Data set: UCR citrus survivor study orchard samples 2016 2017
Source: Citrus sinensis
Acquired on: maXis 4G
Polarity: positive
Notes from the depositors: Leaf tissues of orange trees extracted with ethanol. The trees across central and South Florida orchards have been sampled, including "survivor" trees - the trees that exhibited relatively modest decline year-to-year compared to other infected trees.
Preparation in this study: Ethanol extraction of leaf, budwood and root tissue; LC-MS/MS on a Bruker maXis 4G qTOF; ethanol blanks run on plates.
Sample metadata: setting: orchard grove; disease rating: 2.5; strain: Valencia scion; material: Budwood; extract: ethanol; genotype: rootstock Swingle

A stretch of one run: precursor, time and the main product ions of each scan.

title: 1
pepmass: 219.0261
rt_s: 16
mz: [84.959, 86.956, 125.986, 143.997, 147.031, 157.005, 160.098, 161.984, 162.006, 166.987, 171.991, 174.020, 174.989, 177.013, 178.002, 184.040, 190.003, 195.027, 196.999, 197.037, 199.945, 200.019, 200.046, 204.063, 208.013, 208.048, 209.049, 219.026]
intensity: [3, 1, 3, 6, 1, 2, 6, 1, 7, 2, 2, 2, 1, 2, 1, 1, 3, 1, 2, 1, 1, 1, 14, 1, 2, 1, 12, 100]

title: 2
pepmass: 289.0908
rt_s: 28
mz: [103.040, 109.024, 113.961, 127.039, 128.021, 132.961, 144.101, 145.051, 151.037, 163.038, 169.055, 185.051, 186.000, 191.025, 200.088, 203.049, 207.029, 209.038, 213.035, 229.087, 234.052, 242.074, 244.081, 248.968, 253.074, 273.047, 277.022, 289.087]
intensity: [5, 4, 3, 100, 4, 3, 7, 5, 6, 4, 3, 3, 4, 3, 4, 11, 3, 5, 3, 9, 3, 3, 4, 5, 6, 3, 3, 71]

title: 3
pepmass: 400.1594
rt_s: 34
mz: [81.039, 85.032, 109.029, 121.037, 121.065, 127.039, 147.049, 150.095, 152.106, 153.056, 153.111, 173.022, 178.063, 181.095, 182.077, 194.965, 226.977, 237.078, 263.065, 273.023, 289.023, 314.170, 316.100, 317.010, 331.037, 356.167, 358.972, 400.160]
intensity: [5, 11, 8, 4, 50, 8, 3, 6, 35, 3, 6, 3, 4, 3, 4, 4, 4, 4, 4, 4, 3, 6, 4, 4, 4, 8, 4, 100]

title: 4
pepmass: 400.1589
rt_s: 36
mz: [85.026, 99.047, 121.033, 121.064, 127.037, 130.085, 138.068, 145.050, 152.107, 153.108, 155.087, 162.971, 163.033, 180.088, 189.055, 191.123, 194.083, 227.982, 240.092, 251.106, 262.134, 268.092, 302.862, 314.148, 315.154, 356.165, 357.172, 400.161]
intensity: [3, 4, 2, 33, 4, 3, 5, 5, 17, 8, 3, 4, 3, 6, 3, 3, 4, 3, 3, 3, 2, 2, 3, 2, 4, 13, 3, 100]

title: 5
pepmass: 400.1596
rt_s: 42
mz: [81.035, 97.028, 109.024, 121.064, 122.067, 140.069, 142.127, 144.996, 149.058, 152.107, 180.090, 187.060, 198.879, 217.051, 227.010, 239.185, 240.089, 273.112, 277.073, 280.093, 297.011, 297.055, 298.052, 315.979, 331.025, 355.420, 356.174, 400.160]
intensity: [5, 7, 4, 35, 5, 9, 6, 7, 9, 33, 8, 5, 6, 4, 4, 8, 16, 5, 5, 5, 6, 5, 8, 5, 5, 4, 19, 100]

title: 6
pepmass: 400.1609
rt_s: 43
mz: [84.963, 91.051, 106.017, 115.041, 121.063, 130.094, 148.991, 152.108, 156.882, 163.044, 166.087, 183.020, 195.113, 212.982, 213.159, 223.064, 240.085, 249.026, 263.050, 306.067, 314.159, 331.042, 357.021, 382.075, 386.951, 398.077, 398.231, 400.159]
intensity: [7, 5, 9, 6, 17, 7, 4, 46, 6, 6, 6, 6, 9, 6, 8, 6, 12, 5, 5, 7, 5, 5, 12, 8, 5, 9, 7, 100]

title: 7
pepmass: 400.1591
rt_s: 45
mz: [85.031, 93.068, 109.030, 109.061, 114.058, 120.078, 121.065, 139.038, 152.105, 166.087, 167.070, 171.065, 180.085, 229.087, 237.063, 240.082, 252.916, 256.054, 273.069, 275.958, 332.011, 332.054, 349.064, 356.162, 375.128, 377.937, 398.090, 400.155]
intensity: [11, 5, 8, 5, 6, 6, 10, 9, 19, 9, 8, 12, 5, 7, 5, 17, 5, 5, 10, 7, 5, 6, 10, 5, 10, 5, 7, 100]

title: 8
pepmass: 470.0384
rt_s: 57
mz: [176.984, 182.974, 186.970, 198.970, 200.982, 216.981, 229.086, 234.992, 239.998, 240.983, 252.979, 258.988, 264.980, 270.990, 282.991, 294.993, 320.986, 341.004, 343.011, 344.021, 344.125, 347.006, 361.018, 427.037, 429.013, 431.010, 447.019, 448.024]
intensity: [11, 12, 25, 52, 21, 100, 21, 47, 11, 20, 32, 21, 18, 40, 20, 15, 17, 13, 66, 11, 12, 11, 49, 11, 49, 11, 60, 18]

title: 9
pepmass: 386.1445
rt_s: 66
mz: [101.037, 105.022, 121.066, 127.041, 128.051, 137.011, 138.091, 139.093, 145.047, 146.059, 149.985, 174.053, 185.039, 208.056, 211.020, 216.977, 219.016, 228.097, 247.095, 266.150, 267.004, 324.140, 333.107, 341.174, 353.774, 379.086, 384.028, 386.141]
intensity: [7, 4, 82, 13, 7, 5, 16, 4, 7, 11, 7, 5, 5, 4, 5, 4, 4, 4, 4, 5, 6, 4, 6, 5, 5, 6, 4, 100]

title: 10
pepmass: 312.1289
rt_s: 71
mz: [83.052, 97.101, 101.019, 105.033, 109.034, 119.038, 120.079, 123.045, 127.018, 129.017, 135.119, 136.993, 146.055, 147.032, 149.059, 161.986, 162.025, 182.073, 183.176, 231.048, 249.063, 250.070, 251.052, 251.078, 285.040, 295.054, 297.056, 302.992]
intensity: [15, 6, 8, 100, 4, 4, 3, 11, 5, 3, 4, 5, 3, 7, 3, 4, 3, 3, 5, 7, 9, 3, 6, 3, 3, 5, 14, 4]

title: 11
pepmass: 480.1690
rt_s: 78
mz: [89.917, 119.050, 127.038, 137.057, 145.049, 146.052, 147.046, 167.078, 172.966, 179.026, 179.070, 180.076, 191.069, 193.087, 195.064, 197.080, 231.050, 234.993, 237.027, 251.069, 253.069, 257.098, 269.078, 293.102, 355.089, 355.184, 379.101, 397.118]
intensity: [19, 23, 19, 62, 22, 14, 70, 15, 17, 14, 53, 18, 37, 15, 14, 100, 23, 14, 16, 89, 24, 14, 31, 16, 16, 18, 55, 14]

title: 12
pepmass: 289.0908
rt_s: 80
mz: [137.063, 146.972, 159.046, 172.003, 175.035, 180.050, 187.079, 191.034, 200.113, 209.041, 213.049, 214.083, 215.056, 229.089, 230.092, 230.920, 243.004, 243.056, 243.127, 245.121, 247.105, 266.060, 269.028, 271.159, 282.882, 283.169, 285.016, 289.091]
intensity: [8, 11, 11, 9, 11, 7, 9, 24, 10, 10, 7, 7, 7, 34, 17, 7, 15, 17, 7, 9, 7, 10, 8, 9, 8, 10, 12, 100]

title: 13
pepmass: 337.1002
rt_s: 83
mz: [82.035, 87.011, 97.029, 119.045, 122.027, 131.085, 137.057, 145.032, 147.047, 151.079, 153.056, 155.068, 163.060, 167.065, 177.949, 179.072, 186.088, 197.075, 206.983, 210.046, 213.041, 217.040, 217.127, 237.022, 245.117, 317.138, 334.663, 337.096]
intensity: [7, 10, 9, 7, 10, 9, 10, 10, 25, 9, 8, 22, 8, 8, 7, 7, 8, 16, 7, 9, 8, 10, 7, 7, 8, 8, 6, 100]

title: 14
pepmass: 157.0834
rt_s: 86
mz: [125.002, 130.061, 132.078, 135.966, 141.090, 157.082]
intensity: [5, 4, 9, 5, 4, 100]

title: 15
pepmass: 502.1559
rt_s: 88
mz: [85.030, 97.027, 116.070, 127.040, 137.060, 139.039, 140.043, 153.054, 163.037, 165.061, 177.052, 195.065, 205.048, 223.061, 254.103, 255.044, 259.098, 271.108, 273.066, 303.120, 330.067, 387.049, 387.094, 388.095, 389.101, 458.166, 499.144, 502.154]
intensity: [2, 1, 2, 2, 10, 100, 5, 3, 2, 1, 2, 2, 2, 2, 6, 1, 4, 2, 1, 2, 1, 3, 43, 9, 2, 2, 3, 27]

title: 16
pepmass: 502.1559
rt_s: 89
mz: [137.059, 138.065, 139.038, 139.065, 153.055, 163.072, 165.054, 177.057, 179.069, 186.043, 195.063, 208.090, 229.087, 245.076, 259.097, 260.100, 273.114, 274.116, 285.114, 303.126, 304.129, 345.106, 387.091, 388.097, 486.157, 499.140, 500.142, 502.157]
intensity: [100, 5, 96, 3, 4, 4, 5, 7, 6, 5, 7, 4, 5, 6, 17, 5, 8, 4, 4, 46, 4, 4, 69, 5, 4, 15, 5, 25]

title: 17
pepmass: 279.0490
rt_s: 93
mz: [84.079, 105.034, 106.032, 120.081, 129.105, 130.048, 135.967, 139.133, 177.057, 180.070, 193.050, 195.154, 206.074, 224.176, 228.096, 234.987, 235.104, 246.028, 254.948, 262.037, 279.050]
intensity: [11, 100, 12, 9, 7, 6, 5, 15, 25, 8, 9, 13, 11, 8, 21, 10, 13, 14, 6, 9, 16]

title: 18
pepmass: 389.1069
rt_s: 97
mz: [85.028, 103.037, 109.028, 117.033, 118.032, 127.039, 134.036, 137.066, 144.959, 145.029, 146.029, 147.042, 149.060, 151.043, 155.065, 159.030, 163.046, 165.057, 177.055, 178.058, 179.062, 183.068, 189.040, 213.081, 231.061, 249.079, 250.072, 387.121]
intensity: [2, 2, 2, 5, 1, 3, 2, 1, 1, 30, 2, 3, 5, 1, 1, 3, 2, 2, 100, 12, 1, 2, 2, 2, 2, 4, 2, 4]

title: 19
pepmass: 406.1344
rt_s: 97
mz: [98.976, 102.908, 117.034, 118.020, 125.029, 127.039, 145.029, 146.044, 149.061, 176.972, 177.056, 178.058, 179.064, 199.034, 217.045, 225.151, 231.051, 233.026, 249.082, 251.023, 269.039, 276.031, 287.045, 306.080, 315.021, 384.082, 399.061, 399.679]
intensity: [1, 1, 4, 1, 1, 5, 22, 2, 4, 1, 100, 8, 3, 8, 1, 1, 1, 5, 1, 1, 1, 1, 2, 1, 2, 1, 1, 2]

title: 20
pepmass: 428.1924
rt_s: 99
mz: [103.055, 109.029, 121.065, 122.072, 127.040, 145.029, 152.106, 167.115, 171.115, 175.077, 177.056, 178.060, 214.883, 238.093, 248.130, 255.051, 265.119, 265.141, 266.144, 307.101, 314.147, 343.160, 344.170, 355.186, 373.176, 409.192, 426.177, 428.194]
intensity: [4, 5, 66, 6, 7, 21, 17, 5, 4, 8, 84, 12, 5, 4, 11, 6, 5, 8, 5, 5, 4, 9, 6, 4, 4, 8, 46, 100]

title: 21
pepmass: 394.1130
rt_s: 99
mz: [105.015, 115.061, 124.039, 127.038, 129.059, 131.046, 146.032, 160.039, 160.077, 165.093, 172.065, 177.052, 178.057, 197.075, 230.080, 237.030, 239.021, 249.062, 250.067, 268.083, 268.132, 269.080, 293.032, 306.038, 358.091, 362.178, 379.127, 394.113]
intensity: [24, 9, 36, 53, 8, 11, 8, 10, 9, 9, 8, 22, 10, 10, 10, 10, 10, 40, 12, 100, 9, 23, 10, 8, 11, 9, 14, 13]

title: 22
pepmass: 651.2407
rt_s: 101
mz: [89.107, 145.028, 177.055, 178.058, 248.129, 265.155, 266.158, 267.159, 337.054]
intensity: [2, 6, 50, 5, 4, 100, 11, 1, 8]

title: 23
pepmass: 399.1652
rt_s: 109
mz: [85.031, 105.021, 109.027, 127.038, 131.050, 133.054, 145.052, 147.049, 148.051, 161.059, 162.070, 163.076, 164.079, 165.056, 172.061, 177.059, 181.085, 201.062, 201.098, 213.038, 217.086, 219.073, 219.100, 223.131, 237.115, 238.111, 241.165, 338.060]
intensity: [7, 7, 6, 26, 49, 6, 11, 8, 40, 22, 6, 100, 7, 5, 6, 8, 5, 5, 7, 5, 9, 8, 7, 5, 29, 12, 6, 5]

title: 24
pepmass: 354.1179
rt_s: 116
mz: [77.039, 99.040, 107.050, 121.064, 122.073, 130.048, 131.030, 138.090, 153.127, 155.143, 166.071, 173.153, 178.059, 192.084, 199.073, 211.060, 222.113, 249.065, 250.073, 250.106, 251.112, 252.113, 268.129, 269.115, 292.210, 324.046, 336.108, 354.118]
intensity: [4, 3, 4, 43, 5, 22, 5, 13, 6, 4, 5, 3, 5, 3, 3, 4, 11, 5, 5, 100, 14, 4, 10, 4, 6, 4, 7, 29]

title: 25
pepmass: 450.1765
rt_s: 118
mz: [81.034, 85.023, 121.066, 122.073, 125.067, 138.093, 139.075, 147.031, 149.064, 151.038, 152.040, 153.048, 167.113, 169.050, 171.140, 183.088, 187.060, 199.019, 204.106, 205.124, 217.039, 246.113, 247.121, 271.080, 282.142, 295.087, 313.089, 450.174]
intensity: [8, 8, 32, 11, 8, 44, 9, 9, 9, 100, 12, 8, 18, 15, 12, 10, 9, 9, 9, 8, 8, 9, 8, 8, 8, 10, 21, 54]

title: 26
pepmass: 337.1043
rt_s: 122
mz: [85.028, 103.040, 124.076, 144.123, 146.052, 147.044, 148.028, 158.993, 165.056, 167.110, 178.055, 180.023, 188.025, 194.025, 211.014, 215.030, 216.038, 218.037, 221.052, 225.024, 229.094, 230.032, 266.046, 272.048, 275.026, 317.061, 325.079, 337.104]
intensity: [9, 11, 6, 6, 6, 100, 10, 7, 12, 9, 7, 10, 8, 8, 10, 7, 6, 7, 8, 8, 9, 7, 14, 13, 8, 9, 7, 71]

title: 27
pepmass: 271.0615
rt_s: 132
mz: [81.032, 111.005, 116.992, 120.082, 128.052, 144.077, 146.060, 148.078, 166.076, 172.078, 188.070, 191.044, 202.087, 206.078, 206.118, 207.076, 211.067, 216.103, 220.063, 228.062, 229.083, 230.079, 234.062, 238.066, 240.056, 246.038, 252.088, 253.097]
intensity: [9, 9, 9, 100, 14, 17, 35, 14, 10, 20, 26, 11, 46, 96, 10, 27, 11, 11, 11, 12, 10, 32, 12, 16, 14, 10, 29, 37]

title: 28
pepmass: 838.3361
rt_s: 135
mz: [110.071, 166.059, 177.052, 179.096, 195.094, 197.104, 217.090, 225.096, 257.138, 285.136, 360.165, 370.147, 371.151, 372.166, 373.176, 433.165, 435.093, 528.223, 576.239, 589.250, 663.274, 675.266, 691.278, 810.344, 811.347, 820.338, 821.331, 838.339]
intensity: [3, 3, 3, 3, 4, 3, 4, 13, 7, 6, 3, 4, 3, 4, 4, 3, 3, 5, 3, 4, 3, 6, 6, 4, 4, 6, 6, 100]

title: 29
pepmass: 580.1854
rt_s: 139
mz: [105.025, 127.042, 145.029, 149.063, 177.056, 178.062, 189.996, 207.065, 209.074, 299.052, 300.063, 311.051, 313.070, 329.064, 337.087, 337.120, 339.091, 341.063, 353.064, 359.076, 375.098, 383.076, 395.071, 413.087, 431.096, 432.071, 449.111, 578.204]
intensity: [9, 12, 10, 8, 11, 8, 8, 8, 8, 21, 14, 10, 19, 100, 12, 9, 9, 10, 20, 15, 10, 9, 15, 8, 41, 8, 56, 10]

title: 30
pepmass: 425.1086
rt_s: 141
mz: [106.921, 107.088, 109.028, 116.068, 127.040, 145.030, 145.105, 149.064, 160.057, 165.087, 177.055, 189.053, 192.039, 207.061, 208.049, 218.004, 219.062, 249.089, 251.127, 263.098, 285.079, 295.089, 311.094, 320.997, 379.090, 379.139, 423.108, 425.110]
intensity: [9, 7, 11, 7, 36, 10, 7, 12, 7, 7, 100, 10, 8, 8, 7, 11, 21, 7, 7, 16, 8, 7, 7, 8, 8, 7, 10, 33]
